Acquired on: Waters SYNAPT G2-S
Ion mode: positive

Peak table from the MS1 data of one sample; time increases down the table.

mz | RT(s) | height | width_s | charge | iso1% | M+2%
142.035 | 953 | 1.7e2 | 2 | - | - | -
143.019 | 953 | 1.5e2 | 3 | - | - | -
187.125 | 954 | 1.4e2 | 1 | - | - | -
111.092 | 955 | 2.6e2 | 5 | - | - | -
199.181 | 955 | 1.3e2 | 4 | - | - | -
279.093 | 955 | 1.9e2 | 2 | - | - | -
171.113 | 956 | 1.5e2 | 7 | - | - | -
256.966 | 956 | 1.5e2 | 1 | - | - | -
59.061 | 956 | 1.5e2 | 3 | - | - | -
301.283 | 956 | 1.3e2 | 1 | - | - | -
313.235 | 957 | 1.7e2 | 2 | - | - | -
150.112 | 957 | 1.3e2 | 4 | - | - | -
147.011 | 957 | 1.3e2 | 2 | - | - | -
240.232 | 958 | 2.2e2 | 3 | - | - | -
175.626 | 958 | 1.5e2 | 1 | - | - | -
171.150 | 958 | 1.5e2 | 1 | - | - | -
167.154 | 959 | 2.5e2 | 1 | - | - | -
256.963 | 959 | 1.9e2 | 2 | - | - | -
492.281 | 959 | 1.6e2 | 1 | - | - | -
229.049 | 959 | 1.7e2 | 2 | - | - | -
331.215 | 959 | 2.7e2 | 1 | - | - | -
448.250 | 960 | 2.0e2 | 1 | - | - | -
308.706 | 960 | 1.4e2 | 3 | - | - | -
374.319 | 961 | 2.9e2 | 4 | - | - | -
156.077 | 962 | 1.9e2 | 2 | - | - | -
150.114 | 962 | 1.7e2 | 3 | - | - | -
139.123 | 963 | 3.0e2 | 1 | - | - | -
447.256 | 963 | 3.0e2 | 2 | - | - | -
170.129 | 963 | 3.0e2 | 6 | - | - | -
230.248 | 963 | 1.9e2 | 1 | - | - | -
125.107 | 964 | 2.3e2 | 2 | - | - | -
240.233 | 964 | 2.2e2 | 5 | - | - | -
331.212 | 964 | 1.5e2 | 2 | - | - | -
492.279 | 964 | 2.7e2 | 1 | - | - | -
446.261 | 964 | 1.7e2 | 2 | - | - | -
205.161 | 964 | 1.4e2 | 5 | - | - | -
301.285 | 964 | 1.7e2 | 5 | - | - | -
139.123 | 965 | 2.4e2 | 1 | - | - | -
448.255 | 965 | 2.2e2 | 3 | - | - | -
194.117 | 965 | 1.5e2 | 2 | - | - | -
317.249 | 965 | 2.3e2 | 2 | - | - | -
256.965 | 966 | 2.0e2 | 3 | - | - | -
325.212 | 966 | 1.6e2 | 2 | - | - | -
129.102 | 966 | 2.6e2 | 2 | - | - | -
256.960 | 966 | 1.6e2 | 3 | - | - | -
171.113 | 967 | 1.7e2 | 4 | - | - | -
514.298 | 968 | 1.8e2 | 1 | - | - | -
342.721 | 968 | 1.5e2 | 2 | - | - | -
125.107 | 969 | 1.5e2 | 4 | - | - | -
195.112 | 969 | 1.4e2 | 1 | - | - | -
175.625 | 970 | 1.7e2 | 1 | - | - | -
171.149 | 970 | 2.1e2 | 4 | - | - | -
291.136 | 970 | 2.7e2 | 7 | - | - | -
124.024 | 970 | 1.5e2 | 2 | - | - | -
129.102 | 971 | 2.0e2 | 3 | - | - | -
150.113 | 971 | 2.2e2 | 2 | - | - | -
388.178 | 971 | 1.3e2 | 3 | - | - | -
301.283 | 973 | 1.6e2 | 3 | - | - | -
279.093 | 974 | 2.5e2 | 3 | - | - | -
492.279 | 974 | 1.6e2 | 2 | - | - | -
447.269 | 974 | 1.5e2 | 3 | - | - | -
477.264 | 974 | 1.4e2 | 4 | - | - | -
199.180 | 975 | 1.6e2 | 1 | - | - | -
374.317 | 975 | 2.8e2 | 5 | - | - | -
129.102 | 975 | 2.4e2 | 3 | - | - | -
331.213 | 976 | 2.0e2 | 2 | - | - | -
139.122 | 976 | 2.4e2 | 2 | - | - | -
262.980 | 976 | 1.4e2 | 2 | - | - | -
104.071 | 976 | 1.6e2 | 2 | - | - | -
171.150 | 977 | 3.0e2 | 1 | - | - | -
256.965 | 977 | 1.7e2 | 4 | - | - | -
139.125 | 977 | 1.6e2 | 2 | - | - | -
313.237 | 977 | 1.5e2 | 2 | - | - | -
301.285 | 977 | 2.4e2 | 2 | - | - | -
463.245 | 977 | 2.0e2 | 2 | - | - | -
139.123 | 978 | 2.8e2 | 1 | - | - | -
331.212 | 978 | 1.6e2 | 4 | - | - | -
172.133 | 978 | 1.6e2 | 2 | - | - | -
279.093 | 979 | 2.3e2 | 3 | - | - | -
59.060 | 979 | 1.4e2 | 4 | - | - | -
503.292 | 979 | 1.3e2 | 2 | - | - | -
256.963 | 981 | 2.0e2 | 5 | - | - | -
313.235 | 982 | 1.3e2 | 1 | - | - | -
171.112 | 982 | 1.7e2 | 5 | - | - | -
199.179 | 982 | 1.7e2 | 2 | - | - | -
147.011 | 982 | 1.4e2 | 3 | - | - | -
325.213 | 982 | 2.0e2 | 1 | - | - | -
139.123 | 982 | 2.6e2 | 3 | - | - | -
448.252 | 983 | 2.0e2 | 5 | - | - | -
279.092 | 983 | 1.8e2 | 2 | - | - | -
491.286 | 983 | 2.6e2 | 1 | - | - | -
291.133 | 984 | 2.5e2 | 1 | - | - | -
194.118 | 984 | 2.3e2 | 2 | - | - | -
167.154 | 985 | 2.7e2 | 3 | - | - | -
171.151 | 985 | 1.8e2 | 1 | - | - | -
229.052 | 985 | 1.6e2 | 2 | - | - | -
274.180 | 985 | 1.4e2 | 2 | - | - | -
244.642 | 985 | 1.7e2 | 1 | - | - | -
331.210 | 986 | 1.4e2 | 2 | - | - | -
149.025 | 986 | 1.4e2 | 2 | - | - | -
125.108 | 986 | 2.0e2 | 2 | - | - | -
513.307 | 986 | 1.6e2 | 1 | - | - | -
448.250 | 987 | 1.8e2 | 2 | - | - | -
124.023 | 987 | 1.9e2 | 2 | - | - | -
147.003 | 987 | 2.1e2 | 1 | - | - | -
331.216 | 988 | 1.5e2 | 2 | - | - | -
448.255 | 988 | 2.7e2 | 2 | - | - | -
421.238 | 988 | 1.5e2 | 2 | - | - | -
230.249 | 988 | 1.4e2 | 2 | - | - | -
325.211 | 988 | 1.4e2 | 3 | - | - | -
477.262 | 989 | 1.5e2 | 4 | - | - | -
129.102 | 989 | 1.6e2 | 2 | - | - | -
240.233 | 990 | 2.4e2 | 1 | - | - | -
187.126 | 990 | 1.5e2 | 1 | - | - | -
158.013 | 990 | 3.1e2 | 2 | - | - | -
331.213 | 992 | 1.9e2 | 2 | - | - | -
301.286 | 992 | 2.3e2 | 3 | - | - | -
199.184 | 992 | 1.6e2 | 3 | - | - | -
477.262 | 992 | 1.5e2 | 2 | - | - | -
448.253 | 992 | 2.3e2 | 7 | - | - | -
291.137 | 992 | 2.8e2 | 4 | - | - | -
256.964 | 992 | 1.9e2 | 6 | - | - | -
513.310 | 994 | 1.4e2 | 5 | - | - | -
447.269 | 995 | 1.4e2 | 1 | - | - | -
129.102 | 996 | 2.1e2 | 1 | - | - | -
194.118 | 996 | 1.9e2 | 1 | - | - | -
230.250 | 996 | 1.3e2 | 1 | - | - | -
199.181 | 996 | 1.9e2 | 2 | - | - | -
171.113 | 996 | 2.7e2 | 2 | - | - | -
240.234 | 996 | 2.3e2 | 1 | - | - | -
325.212 | 997 | 1.5e2 | 8 | - | - | -
240.231 | 998 | 1.7e2 | 2 | - | - | -
491.287 | 998 | 2.1e2 | 1 | - | - | -
492.280 | 998 | 1.4e2 | 2 | - | - | -
157.975 | 999 | 1.5e2 | 2 | - | - | -
514.293 | 999 | 1.5e2 | 1 | - | - | -
463.246 | 999 | 1.4e2 | 2 | - | - | -
447.268 | 1000 | 2.0e2 | 1 | - | - | -
256.963 | 1000 | 1.8e2 | 3 | - | - | -
279.092 | 1000 | 2.1e2 | 9 | - | - | -
59.060 | 1001 | 2.0e2 | 2 | - | - | -
129.103 | 1001 | 1.7e2 | 2 | - | - | -
301.284 | 1001 | 1.6e2 | 6 | - | - | -
167.155 | 1002 | 3.1e2 | 1 | - | - | -
295.225 | 1002 | 1.6e2 | 2 | - | - | -
139.123 | 1003 | 2.0e2 | 4 | - | - | -
230.248 | 1003 | 1.5e2 | 1 | - | - | -
240.230 | 1003 | 2.2e2 | 1 | - | - | -
448.254 | 1003 | 2.9e2 | 2 | - | - | -
492.282 | 1003 | 2.5e2 | 1 | - | - | -
157.974 | 1003 | 1.4e2 | 3 | - | - | -
463.244 | 1003 | 1.3e2 | 2 | - | - | -
331.212 | 1003 | 1.8e2 | 3 | - | - | -
229.049 | 1003 | 1.6e2 | 1 | - | - | -
374.315 | 1004 | 3.1e2 | 1 | - | - | -
147.010 | 1004 | 2.5e2 | 1 | - | - | -
301.285 | 1004 | 1.8e2 | 9 | - | - | -
446.261 | 1007 | 1.3e2 | 4 | - | - | -
446.271 | 1007 | 2.0e2 | 3 | - | - | -
194.117 | 1007 | 1.9e2 | 2 | - | - | -
279.095 | 1007 | 1.5e2 | 4 | - | - | -
171.149 | 1008 | 2.5e2 | 2 | - | - | -
492.282 | 1008 | 1.8e2 | 1 | - | - | -
256.964 | 1009 | 2.6e2 | 1 | - | - | -
149.022 | 1009 | 1.6e2 | 2 | - | - | -
199.180 | 1009 | 1.5e2 | 5 | - | - | -
463.241 | 1009 | 1.4e2 | 2 | - | - | -
374.315 | 1010 | 2.5e2 | 1 | - | - | -
230.248 | 1010 | 1.6e2 | 1 | - | - | -
240.232 | 1010 | 2.2e2 | 1 | - | - | -
308.710 | 1010 | 1.5e2 | 2 | - | - | -
279.092 | 1010 | 2.6e2 | 3 | - | - | -
124.024 | 1010 | 1.5e2 | 5 | - | - | -
274.179 | 1010 | 1.9e2 | 2 | - | - | -
291.133 | 1010 | 1.7e2 | 5 | - | - | -
175.625 | 1010 | 1.5e2 | 3 | - | - | -
180.978 | 1010 | 1.3e2 | 1 | - | - | -
331.215 | 1011 | 2.8e2 | 2 | - | - | -
374.317 | 1012 | 2.7e2 | 1 | - | - | -
194.117 | 1012 | 2.2e2 | 2 | - | - | -
477.261 | 1012 | 1.8e2 | 2 | - | - | -
139.123 | 1013 | 2.4e2 | 3 | - | - | -
240.233 | 1013 | 2.0e2 | 2 | - | - | -
89.071 | 1013 | 1.5e2 | 2 | - | - | -
446.265 | 1014 | 2.4e2 | 1 | - | - | -
513.308 | 1014 | 2.4e2 | 2 | - | - | -
492.281 | 1014 | 2.2e2 | 2 | - | - | -
175.626 | 1014 | 1.9e2 | 2 | - | - | -
331.714 | 1014 | 1.5e2 | 2 | - | - | -
491.282 | 1015 | 2.7e2 | 2 | - | - | -
446.272 | 1016 | 1.9e2 | 3 | - | - | -
59.061 | 1017 | 2.0e2 | 2 | - | - | -
124.024 | 1017 | 1.6e2 | 1 | - | - | -
230.246 | 1017 | 1.4e2 | 2 | - | - | -
331.212 | 1017 | 2.7e2 | 2 | - | - | -
125.107 | 1017 | 1.5e2 | 1 | - | - | -
256.964 | 1018 | 2.1e2 | 4 | - | - | -
150.112 | 1018 | 1.5e2 | 6 | - | - | -
421.235 | 1018 | 1.4e2 | 5 | - | - | -
448.255 | 1018 | 2.8e2 | 3 | - | - | -
